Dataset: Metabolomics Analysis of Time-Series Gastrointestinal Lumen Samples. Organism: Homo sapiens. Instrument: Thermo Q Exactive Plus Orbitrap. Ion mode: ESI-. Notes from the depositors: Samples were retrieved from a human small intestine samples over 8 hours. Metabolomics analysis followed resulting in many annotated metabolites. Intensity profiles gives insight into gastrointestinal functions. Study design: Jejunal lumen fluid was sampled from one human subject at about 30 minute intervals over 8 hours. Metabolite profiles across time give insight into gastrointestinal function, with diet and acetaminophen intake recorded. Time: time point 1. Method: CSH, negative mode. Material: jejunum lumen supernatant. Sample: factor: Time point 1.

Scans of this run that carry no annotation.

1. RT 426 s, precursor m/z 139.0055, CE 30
96.9586:100 139.0054:34

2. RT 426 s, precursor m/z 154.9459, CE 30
72.9914:8 78.4224:1 83.2254:1 88.2816:1 115.4940:1 119.5199:1 154.9458:100

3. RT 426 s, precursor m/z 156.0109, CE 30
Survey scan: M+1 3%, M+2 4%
78.9716:3 79.9796:3 92.0490:50 156.0109:100

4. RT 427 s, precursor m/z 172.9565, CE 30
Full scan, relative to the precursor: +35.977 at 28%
154.9458:100 172.9565:20

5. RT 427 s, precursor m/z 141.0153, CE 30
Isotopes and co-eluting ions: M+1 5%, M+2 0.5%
103.0944:89 136.7756:100

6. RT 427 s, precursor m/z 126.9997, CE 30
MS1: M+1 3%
78.4998:86 93.9387:100 99.2516:94 113.6777:89

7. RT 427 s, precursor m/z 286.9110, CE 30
232.9233:100

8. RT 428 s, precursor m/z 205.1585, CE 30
100.9909:1 101.6579:1 151.6317:2 156.6086:1 161.4115:1 203.1980:2 205.1585:100

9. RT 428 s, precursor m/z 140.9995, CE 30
74.1873:87 74.3622:97 75.7157:100 77.0237:87 93.9427:96 104.5151:86 121.5475:93

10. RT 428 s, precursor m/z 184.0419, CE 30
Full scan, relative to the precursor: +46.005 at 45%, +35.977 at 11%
76.9684:3 94.9789:2 166.0314:10 182.0262:2 184.0421:100

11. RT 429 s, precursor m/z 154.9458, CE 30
72.9914:6 94.7535:1 103.2712:1 121.1378:2 136.4465:2 154.9458:100

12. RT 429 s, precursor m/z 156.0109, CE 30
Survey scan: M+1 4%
78.9718:2 79.9796:3 92.0490:47 156.0109:100

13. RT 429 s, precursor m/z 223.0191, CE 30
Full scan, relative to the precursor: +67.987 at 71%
99.0043:4 141.0154:100 160.2844:4 217.6087:5

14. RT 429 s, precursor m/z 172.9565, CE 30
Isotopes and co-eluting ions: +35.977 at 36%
154.9458:100 172.9565:21

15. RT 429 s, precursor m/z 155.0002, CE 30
72.9913:100 73.0272:19 73.4150:16 96.7898:21 118.5309:18

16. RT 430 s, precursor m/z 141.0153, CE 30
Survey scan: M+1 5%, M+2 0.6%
100.9831:100 118.4631:93

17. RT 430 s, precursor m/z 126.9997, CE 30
71.6534:80 72.7228:100 96.4824:76 97.8052:82

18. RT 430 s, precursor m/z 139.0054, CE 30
82.4413:4 96.9584:100 119.7936:4 139.0060:24

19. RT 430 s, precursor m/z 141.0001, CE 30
92.9427:100 100.0526:68 122.6539:80

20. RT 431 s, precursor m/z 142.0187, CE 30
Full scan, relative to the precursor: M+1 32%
116.8553:100

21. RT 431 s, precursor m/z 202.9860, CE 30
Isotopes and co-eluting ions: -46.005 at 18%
121.0283:6 160.9754:37 174.9910:100 202.9864:51

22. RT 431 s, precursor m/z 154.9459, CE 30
72.9914:9 78.5976:2 96.7353:1 154.9459:100

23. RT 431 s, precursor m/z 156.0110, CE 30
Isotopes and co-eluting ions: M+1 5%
78.9719:3 79.9792:2 92.0490:42 156.0110:100

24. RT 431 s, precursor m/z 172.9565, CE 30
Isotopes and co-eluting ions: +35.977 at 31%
154.9458:100 172.9565:21

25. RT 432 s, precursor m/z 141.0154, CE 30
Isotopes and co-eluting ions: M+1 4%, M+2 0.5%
75.1434:100 131.0667:92

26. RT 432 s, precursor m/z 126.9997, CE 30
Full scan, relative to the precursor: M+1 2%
72.8702:86 79.3346:72 100.5502:100 100.7967:77

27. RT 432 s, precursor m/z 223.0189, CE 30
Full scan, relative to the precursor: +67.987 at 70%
81.7159:4 125.2246:4 141.0155:100 202.4736:7

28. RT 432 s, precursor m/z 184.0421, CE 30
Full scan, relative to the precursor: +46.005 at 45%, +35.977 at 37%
76.9685:3 102.4079:2 166.0315:10 184.0420:100

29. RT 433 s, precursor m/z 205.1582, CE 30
150.5922:1 173.2850:2 203.2054:3 205.1584:100

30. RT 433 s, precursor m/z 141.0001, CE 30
77.2552:100 78.1635:92

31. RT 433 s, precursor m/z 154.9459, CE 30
72.9913:8 73.9157:1 92.0490:1 154.9458:100

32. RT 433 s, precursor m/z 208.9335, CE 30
76.9684:9 82.0491:8 96.0213:8 127.0000:100 128.9666:8 135.1425:10 141.0147:9 154.9462:12 172.9567:10 204.0842:11

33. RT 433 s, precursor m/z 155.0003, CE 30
72.9913:100 73.2731:21 103.8392:20 122.3993:21

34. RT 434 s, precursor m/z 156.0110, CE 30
78.9719:3 92.0490:48 156.0110:100

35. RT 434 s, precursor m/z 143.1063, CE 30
114.9103:54 135.9556:50 143.1058:100

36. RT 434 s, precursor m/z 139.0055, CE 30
74.8143:7 79.4584:8 96.9585:100 139.0054:14

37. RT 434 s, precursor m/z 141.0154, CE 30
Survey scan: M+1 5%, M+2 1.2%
75.6729:81 103.1135:100 107.6232:77 116.6054:78 126.6573:98

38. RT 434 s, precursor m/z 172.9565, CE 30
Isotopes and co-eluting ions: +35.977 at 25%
154.9458:100 172.9565:20

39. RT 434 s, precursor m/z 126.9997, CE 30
92.4737:100 105.2682:69

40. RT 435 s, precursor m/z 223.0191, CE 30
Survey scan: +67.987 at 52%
99.0048:5 141.0153:100

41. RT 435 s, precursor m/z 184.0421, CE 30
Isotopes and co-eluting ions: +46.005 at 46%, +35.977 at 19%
76.9684:7 94.9790:3 166.0312:8 184.0422:100

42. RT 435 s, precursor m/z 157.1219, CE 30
75.0072:11 93.0524:10 98.9374:26 113.0956:3 113.9246:82 114.9328:6 157.1219:100

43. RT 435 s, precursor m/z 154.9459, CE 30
72.9913:6 87.5890:2 113.4052:1 127.7691:1 154.9457:100

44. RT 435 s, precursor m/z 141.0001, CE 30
74.9096:71 100.1039:76 102.9945:71 106.0859:65 107.0047:72 110.9126:91 111.8797:100 117.9542:84 121.8481:86 125.8283:72 133.1191:89

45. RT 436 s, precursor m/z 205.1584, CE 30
93.3765:2 196.5633:2 201.3593:3 205.1583:100

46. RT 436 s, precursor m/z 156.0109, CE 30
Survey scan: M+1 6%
79.9796:3 92.0490:48 156.0109:100

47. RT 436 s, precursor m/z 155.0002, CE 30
72.9912:100 74.4703:48 114.5501:54

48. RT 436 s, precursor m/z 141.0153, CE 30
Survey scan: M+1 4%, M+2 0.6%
73.4269:88 88.6133:96 125.8240:100

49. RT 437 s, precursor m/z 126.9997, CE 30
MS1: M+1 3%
85.1337:100

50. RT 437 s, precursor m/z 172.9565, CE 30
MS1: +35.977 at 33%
154.9458:100 172.9564:21

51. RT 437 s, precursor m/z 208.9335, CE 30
127.0000:100 141.0154:10 201.7842:9
